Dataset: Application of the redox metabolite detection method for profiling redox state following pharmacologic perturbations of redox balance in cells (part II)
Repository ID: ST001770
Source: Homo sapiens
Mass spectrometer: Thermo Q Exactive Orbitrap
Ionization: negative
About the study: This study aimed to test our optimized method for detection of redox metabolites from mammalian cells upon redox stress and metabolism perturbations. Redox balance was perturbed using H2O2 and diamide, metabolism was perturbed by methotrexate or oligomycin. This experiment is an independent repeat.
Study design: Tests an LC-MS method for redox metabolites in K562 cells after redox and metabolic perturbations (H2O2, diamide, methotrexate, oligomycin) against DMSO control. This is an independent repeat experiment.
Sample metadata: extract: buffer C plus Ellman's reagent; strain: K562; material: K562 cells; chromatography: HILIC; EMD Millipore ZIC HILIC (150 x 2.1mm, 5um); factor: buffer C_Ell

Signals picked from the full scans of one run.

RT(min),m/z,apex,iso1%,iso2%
19.59,602.677,1.6e5,-,-
19.59,520.731,1.4e5,-,-
19.59,580.696,1.1e5,-,-
19.59,482.736,9.1e4,-,-
19.59,604.675,7.7e4,-,-
19.59,129.056,5.7e4,-,-
19.61,536.704,1.6e5,-,-
19.61,618.653,1.4e5,7,52
19.62,182.931,9.4e5,-,-
19.62,117.963,1.9e5,-,-
19.62,140.940,1.8e5,-,-
19.62,756.567,1.0e5,-,-
19.62,194.908,7.0e4,-,-
19.62,538.702,6.7e4,-,-
19.66,278.852,4.5e5,-,-
19.66,320.844,2.7e5,-,-
19.66,416.765,2.5e5,-,-
19.66,116.955,1.5e5,-,-
19.66,554.678,9.8e4,-,-
19.66,643.612,6.6e4,-,-
19.66,232.905,6.6e4,-,-
19.70,74.968,5.8e5,-,-
19.70,496.712,4.9e5,6,-
19.70,115.076,4.5e5,-,-
19.70,634.626,2.4e5,15,65
19.70,118.964,2.3e5,-,-
19.70,116.964,1.9e5,-,-
19.70,116.955,1.6e5,-,-
19.70,162.954,1.1e5,-,-
19.70,238.885,9.6e4,-,-
19.70,910.453,7.8e4,-,-
19.70,912.451,7.1e4,-,-
19.70,736.580,6.7e4,-,-
19.70,460.755,6.7e4,-,-
19.70,155.108,6.3e4,-,-
19.70,98.949,6.0e4,-,-
19.70,160.062,5.6e4,-,-
19.70,127.004,5.6e4,-,-
19.73,414.767,7.0e5,3,-
19.73,596.670,1.9e5,-,-
